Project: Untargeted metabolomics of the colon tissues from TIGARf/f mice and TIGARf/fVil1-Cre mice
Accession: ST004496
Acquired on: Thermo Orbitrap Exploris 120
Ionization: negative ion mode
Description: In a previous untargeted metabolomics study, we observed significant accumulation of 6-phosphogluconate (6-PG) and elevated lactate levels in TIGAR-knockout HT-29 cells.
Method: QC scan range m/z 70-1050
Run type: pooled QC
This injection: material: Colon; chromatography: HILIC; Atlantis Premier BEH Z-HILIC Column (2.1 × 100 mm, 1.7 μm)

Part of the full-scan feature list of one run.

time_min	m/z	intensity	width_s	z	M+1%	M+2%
2.30	188.0460	3.0e4	4	-	-	-
2.31	116.9725	1.7e5	5	-	-	-
2.31	294.0935	4.3e4	3	-	-	-
2.32	71.0139	7.0e4	5	-	-	-
2.32	232.9754	2.7e4	6	-	-	-
2.32	127.0401	2.7e4	3	-	-	-
2.32	407.0194	2.3e4	24	-	-	-
2.33	86.0002	5.3e4	3	-	-	-
2.34	243.8992	2.4e4	4	-	-	-
2.34	110.0248	2.4e4	16	-	-	-
2.34	271.2279	2.3e4	20	-	-	-
2.36	291.0074	3.7e4	5	-	-	-
2.36	91.0301	2.6e4	11	-	-	-
2.36	180.9235	2.5e4	60	-	-	-
2.37	169.9819	2.7e4	10	-	-	-
2.38	659.9708	2.4e4	13	-	-	-
2.38	635.9260	2.2e4	4	-	-	-
2.40	242.0782	5.0e4	2	-	-	-
2.40	146.9581	2.7e4	2	-	-	-
2.40	194.0492	2.3e4	2	-	-	-
2.40	93.0206	2.1e5	5	-	-	-
2.41	187.0098	2.4e4	16	-	-	-
2.41	92.0128	2.3e4	9	-	-	-
2.43	226.8012	4.4e4	5	-	-	-
2.43	231.0774	2.4e4	3	-	-	-
2.43	460.9582	2.3e4	28	-	-	-
2.43	166.9145	2.3e4	6	-	-	-
2.44	224.8035	5.1e4	6	-	-	-
2.44	189.0670	4.5e4	5	-	-	-
2.44	250.9954	4.1e4	2	-	-	-
2.44	91.0300	3.0e4	2	-	-	-
2.44	214.0155	2.6e4	5	-	-	-
2.44	132.0125	5.5e4	4	-	-	-
2.44	109.0156	5.3e4	30	-	-	-
2.44	478.9743	3.2e4	6	-	-	-
2.45	384.9546	2.3e4	43	-	-	-
2.46	216.9900	4.4e4	5	-	-	-
2.47	254.9816	1.7e5	3	-	-	-
2.47	144.0455	3.0e4	3	-	-	-
2.47	93.0206	2.0e5	5	-	-	-
2.47	238.9127	2.3e4	21	-	-	-
2.48	212.0903	9.9e4	3	-	-	-
2.48	215.0650	5.0e4	3	-	-	-
2.48	642.0917	3.3e4	20	-	-	-
2.48	242.0142	3.1e4	2	-	-	-
2.48	376.0958	2.3e4	2	-	-	-
2.48	522.9521	2.3e4	11	-	-	-
2.49	157.0362	1.0e5	4	-	-	-
2.49	179.9348	3.0e4	61	-	-	-
2.49	458.0993	2.7e4	2	-	-	-
2.50	116.0353	2.3e4	44	-	-	-
2.50	136.8630	2.3e4	6	-	-	-
2.51	203.0822	1.9e5	4	1	10	-
2.51	148.9702	7.0e4	168	-	-	-
2.51	285.0857	2.8e4	2	-	-	-
2.51	93.0206	2.2e5	14	-	-	-
2.51	178.0180	4.7e4	3	-	-	-
2.51	398.9816	3.6e4	9	-	-	-
2.51	532.0120	3.2e4	25	-	-	-
2.51	171.0273	2.7e4	4	-	-	-
2.51	225.0647	2.3e4	3	-	-	-
2.52	162.9399	8.9e4	74	-	-	-
2.52	648.9263	3.5e4	12	-	-	-
2.52	239.0771	3.1e4	22	-	-	-
2.52	258.9841	2.9e4	21	-	-	-
2.53	176.9810	4.6e4	16	-	-	-
2.53	91.0300	2.6e4	2	-	-	-
2.54	224.0230	2.7e4	19	-	-	-
2.55	178.9837	3.1e4	48	-	-	-
2.55	717.0051	2.8e4	6	-	-	-
2.55	708.9345	2.6e4	26	-	-	-
2.55	405.9741	3.9e4	54	-	-	-
2.55	338.9368	3.4e4	8	-	-	-
2.55	204.0263	2.6e4	24	-	-	-
2.55	211.9293	2.4e4	4	-	-	-
2.55	524.9952	2.2e4	10	-	-	-
2.56	286.0030	5.2e4	47	-	-	-
2.56	135.8948	2.5e4	9	-	-	-
2.56	651.9013	2.3e4	4	-	-	-
2.57	129.0194	1.2e5	7	-	-	-
2.58	191.0197	4.1e4	7	-	-	-
2.58	320.9969	3.8e4	32	-	-	-
2.58	340.9866	3.3e4	46	-	-	-
2.58	146.9583	2.7e4	9	-	-	-
2.59	178.9784	2.8e4	23	-	-	-
2.59	556.9807	2.8e4	20	-	-	-
2.59	635.9271	2.7e4	12	-	-	-
2.59	424.9872	2.7e4	18	-	-	-
2.59	528.9849	2.4e4	11	-	-	-
2.59	200.9727	2.3e4	20	-	-	-
2.59	545.9361	2.2e4	38	-	-	-
2.59	577.9679	2.7e4	13	-	-	-
2.60	345.0149	5.4e4	29	-	-	-
2.60	238.9686	2.9e4	74	-	-	-
2.60	384.9869	2.4e4	23	-	-	-
2.61	368.0057	5.1e4	17	-	-	-
2.61	542.9617	2.4e4	26	-	-	-
2.62	366.0331	3.7e4	22	-	-	-
2.62	465.9849	3.3e4	17	-	-	-
2.62	145.0507	2.5e4	4	-	-	-
